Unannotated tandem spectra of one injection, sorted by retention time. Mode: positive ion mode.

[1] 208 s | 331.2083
74.929   3; 154.941   3; 176.940   2; 207.134   3; 256.147   4; 262.991   2; 265.081   3; 284.095   4
285.037   3; 297.965   3; 300.704   3; 329.137   2; 329.191   11; 331.207   100

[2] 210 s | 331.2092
93.072   7; 123.117   7; 149.029   6; 160.084   5; 199.043   6; 200.019   7; 230.961   6; 255.163   5
289.023   6; 307.059   4; 308.125   5; 328.949   6; 329.191   16; 331.208   100

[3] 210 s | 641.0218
165.022   25; 285.926   28; 327.157   39; 337.207   25; 354.961   29; 438.484   33; 461.011   24; 466.509   30
471.533   32; 496.942   23; 521.990   26; 562.041   29; 602.025   100; 618.971   31

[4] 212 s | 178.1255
91.053   14; 97.991   7; 117.071   9; 119.048   17; 131.047   5; 142.018   8; 149.015   18; 161.985   8
166.975   6; 178.123   100

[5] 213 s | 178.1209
91.055   10; 98.984   5; 119.049   23; 135.106   6; 159.013   9; 178.124   100

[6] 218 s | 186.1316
77.003   9; 107.986   9; 113.965   8; 122.102   8; 123.945   11; 127.099   12; 143.996   9; 145.103   32
149.975   10; 161.107   13; 163.116   100; 181.124   38; 181.951   10; 186.128   31

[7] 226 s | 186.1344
79.020   9; 90.047   5; 109.102   5; 127.094   14; 133.949   4; 134.013   4; 145.104   13; 159.013   4
163.116   100; 164.120   6; 177.017   8; 181.126   27; 181.952   18; 182.130   6

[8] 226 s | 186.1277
75.024   21; 107.049   8; 127.093   7; 139.111   6; 145.106   19; 145.929   6; 163.115   100; 164.117   7
167.083   8; 169.123   7; 181.126   37; 181.952   8; 182.125   11; 186.130   39

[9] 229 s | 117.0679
116.969   29; 117.069   100

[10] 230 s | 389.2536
99.043   3; 114.894   6; 133.963   3; 167.041   4; 197.161   5; 197.972   4; 245.038   3; 279.962   6
285.880   3; 349.007   3; 365.176   4; 366.410   3; 386.895   3; 389.252   100

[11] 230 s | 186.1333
75.026   13; 127.095   8; 127.975   5; 145.100   19; 146.107   15; 163.007   4; 163.115   100; 174.070   6
176.018   5; 177.016   5; 179.970   6; 181.126   32; 181.958   6; 186.130   26

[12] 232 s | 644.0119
156.100   8; 206.941   9; 236.919   10; 245.935   10; 309.954   8; 314.052   10; 358.231   10; 406.094   8
434.854   10; 582.027   13; 599.075   8; 602.024   19; 641.000   20; 644.004   100

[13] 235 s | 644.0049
80.948   9; 234.882   10; 268.184   9; 280.941   11; 304.935   9; 374.986   11; 501.988   9; 537.999   10
557.017   16; 584.457   12; 602.016   46; 603.036   12; 640.997   33; 644.012   100

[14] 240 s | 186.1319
75.024   10; 93.033   12; 95.018   7; 97.996   7; 121.069   7; 127.093   18; 144.997   6; 145.103   20
163.115   100; 164.112   12; 180.985   8; 181.127   32; 182.125   8; 186.129   18

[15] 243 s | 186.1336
75.026   16; 79.023   4; 93.036   7; 121.067   6; 127.093   15; 130.988   4; 135.065   4; 145.107   16
161.973   4; 162.006   7; 163.115   100; 164.117   25; 181.126   53; 186.130   22

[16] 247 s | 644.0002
161.006   60; 228.879   32; 243.933   42; 291.897   45; 306.011   37; 387.908   29; 455.987   38; 456.976   32
459.050   42; 484.326   38; 553.092   34; 602.025   97; 641.004   100; 641.498   49

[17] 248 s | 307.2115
118.983   10; 137.004   10; 153.005   17; 171.015   59; 205.108   11; 223.110   20; 224.125   10; 227.125   11
264.916   11; 266.954   11; 289.210   10; 295.948   10; 305.150   20; 307.212   100

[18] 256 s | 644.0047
228.985   19; 299.002   13; 434.220   13; 560.051   19; 577.435   16; 586.751   24; 592.523   13; 596.923   19
601.986   13; 602.035   26; 622.991   22; 627.062   15; 641.003   100; 641.509   28

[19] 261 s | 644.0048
177.019   8; 276.955   7; 351.956   7; 386.032   9; 428.505   8; 482.857   8; 566.988   6; 583.152   8
591.033   7; 602.027   14; 620.023   11; 640.996   7; 641.528   10; 644.010   100

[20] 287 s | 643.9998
144.958   7; 156.952   11; 219.052   7; 366.147   8; 405.994   8; 432.963   7; 477.949   8; 485.095   9
534.150   8; 538.935   7; 585.989   7; 641.001   7; 641.488   8; 644.006   100

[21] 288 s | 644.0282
117.995   58; 177.010   66; 183.911   60; 206.093   60; 232.922   47; 257.270   68; 272.196   57; 283.143   72
369.777   66; 440.877   53; 442.021   53; 515.183   60; 583.464   57; 641.010   100

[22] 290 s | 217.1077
151.982   44; 156.984   64; 166.082   83; 169.988   97; 173.112   67; 174.955   67; 192.970   75; 194.983   100
214.902   86

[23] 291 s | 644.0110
217.872   9; 286.052   12; 316.836   10; 333.661   13; 388.944   9; 494.983   12; 519.923   10; 538.990   10
542.944   9; 587.978   11; 602.007   9; 640.687   10; 641.011   21; 644.012   100

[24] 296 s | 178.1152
91.054   15; 110.033   13; 119.049   100; 132.962   27; 140.142   20; 152.027   17; 159.011   15

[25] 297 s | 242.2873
82.053   11; 116.972   6; 121.098   11; 179.010   14; 209.121   7; 223.171   7; 226.196   11; 242.286   100

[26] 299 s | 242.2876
95.089   69; 98.976   100; 112.945   74; 140.016   41; 175.037   77; 177.977   59; 180.993   62; 186.037   79
192.014   59; 212.941   46; 220.909   46; 236.052   85

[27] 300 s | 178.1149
119.052   100; 135.922   21; 172.985   33

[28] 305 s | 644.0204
175.131   50; 239.064   73; 278.891   80; 341.101   100; 344.974   48; 398.178   57; 479.260   55; 502.002   45
530.800   59; 588.086   52; 595.432   70; 627.247   43; 640.958   64; 640.991   68

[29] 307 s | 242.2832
159.009   6; 185.860   5; 193.045   11; 242.287   100

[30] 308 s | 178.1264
91.053   17; 94.898   6; 97.991   5; 117.071   8; 119.054   14; 136.935   12; 148.075   6; 149.005   5
178.123   100

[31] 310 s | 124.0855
84.044   7; 84.960   5; 98.016   7; 107.054   7; 124.086   100

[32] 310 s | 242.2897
81.069   60; 85.101   100; 111.081   38; 125.059   37; 174.985   48; 209.065   71; 215.057   38; 221.966   56
227.044   56; 229.881   33

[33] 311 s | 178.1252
74.930   6; 107.058   5; 117.077   10; 119.047   35; 140.997   7; 178.124   100

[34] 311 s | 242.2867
97.992   9; 131.086   8; 139.074   5; 178.976   9; 185.113   10; 191.052   5; 237.028   5; 242.284   100

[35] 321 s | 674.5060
117.091   100; 175.134   58; 178.990   56; 199.026   42; 239.020   35; 392.990   45; 408.301   38; 452.847   37
628.978   39; 652.049   45; 654.977   42; 657.513   39; 672.027   38; 674.514   79

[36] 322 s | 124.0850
107.062   11; 124.087   100

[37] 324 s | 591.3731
87.045   9; 146.093   10; 190.906   6; 257.091   6; 356.939   10; 369.115   7; 381.155   7; 486.170   8
491.099   7; 545.366   8; 561.038   12; 572.408   6; 589.385   7; 591.375   100

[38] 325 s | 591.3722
224.101   7; 269.961   7; 390.005   6; 430.018   7; 488.858   5; 519.273   14; 527.970   7; 543.129   5
545.379   5; 546.388   5; 569.094   5; 589.725   6; 591.372   100

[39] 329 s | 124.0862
108.960   5; 124.087   100

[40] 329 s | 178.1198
91.054   6; 109.066   6; 116.008   6; 119.049   16; 138.057   9; 150.064   6; 178.122   100

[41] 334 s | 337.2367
132.965   4; 155.080   7; 181.041   8; 222.154   5; 233.058   6; 233.183   4; 243.180   6; 247.084   6
281.216   5; 297.144   5; 319.235   8; 335.165   10; 335.226   9; 337.232   100

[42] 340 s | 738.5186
100.085   5; 154.993   4; 273.183   4; 300.964   4; 319.082   6; 330.950   3; 349.091   4; 390.211   6
443.161   4; 447.290   4; 606.380   3; 653.210   4; 686.059   3; 738.508   100

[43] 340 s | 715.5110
99.079   9; 115.074   8; 117.090   100; 175.132   63; 233.176   17; 287.043   8; 291.227   8; 317.942   9
344.189   8; 407.302   8; 554.982   11; 644.033   9; 676.928   11; 715.520   33

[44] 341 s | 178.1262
74.931   6; 96.854   11; 119.047   12; 121.029   5; 152.022   6; 154.937   5; 155.008   7; 159.007   5
178.124   100

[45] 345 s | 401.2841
109.933   7; 246.912   8; 263.904   7; 346.991   10; 356.741   7; 358.173   6; 367.001   7; 368.996   6
375.219   7; 377.005   13; 378.369   9; 399.232   11; 399.276   9; 401.285   100

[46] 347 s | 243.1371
85.101   7; 176.069   10; 182.060   6; 185.016   9; 195.990   8; 200.030   7; 202.976   12; 207.102   8
220.996   8; 226.217   14; 243.134   100

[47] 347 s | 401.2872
95.008   6; 97.996   6; 113.966   8; 115.956   12; 122.989   5; 133.971   6; 220.271   6; 228.907   6
315.232   6; 365.121   9; 366.009   6; 398.854   7; 399.249   6; 401.287   100

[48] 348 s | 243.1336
85.100   100; 156.988   24; 159.085   31; 172.991   28; 201.077   35; 202.023   39; 207.170   19; 243.135   46

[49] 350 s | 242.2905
86.062   97; 86.103   100; 123.115   76; 134.067   82; 191.978   60

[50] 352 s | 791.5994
115.080   54; 117.097   46; 151.975   42; 161.005   60; 197.034   60; 233.175   60; 395.072   50; 477.993   52
621.365   75; 658.659   48; 711.912   48; 722.661   65; 788.661   60; 791.604   100

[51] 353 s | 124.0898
81.043   6; 83.060   12; 96.044   7; 96.081   9; 97.076   7; 124.087   100

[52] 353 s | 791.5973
117.093   100; 233.179   17; 385.032   18; 387.241   14; 449.017   15; 501.018   14; 539.965   15; 613.495   16
653.804   14; 674.207   14; 747.929   17; 765.937   16; 780.080   15; 791.592   16

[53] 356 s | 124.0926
78.032   100

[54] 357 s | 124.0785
79.054   78; 99.947   100; 116.955   89

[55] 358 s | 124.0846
99.946   6; 105.036   9; 124.086   100

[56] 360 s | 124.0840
79.055   6; 83.061   16; 124.087   100

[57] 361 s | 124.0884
83.060   4; 115.944   5; 124.086   100

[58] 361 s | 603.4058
160.003   7; 170.120   8; 353.040   7; 423.122   7; 481.294   8; 493.007   7; 518.224   7; 543.003   8
561.361   10; 562.386   8; 563.145   6; 596.998   8; 600.371   10; 603.414   100

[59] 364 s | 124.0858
95.077   4; 124.086   100

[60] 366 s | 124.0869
123.055   5; 123.092   9; 123.117   6; 124.039   14; 124.085   100

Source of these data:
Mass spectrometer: maXis
Study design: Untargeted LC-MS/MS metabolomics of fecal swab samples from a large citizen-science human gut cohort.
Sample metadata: run type: blank
Dataset: AmericanGut3K dataset
Tags: Fecal
MassIVE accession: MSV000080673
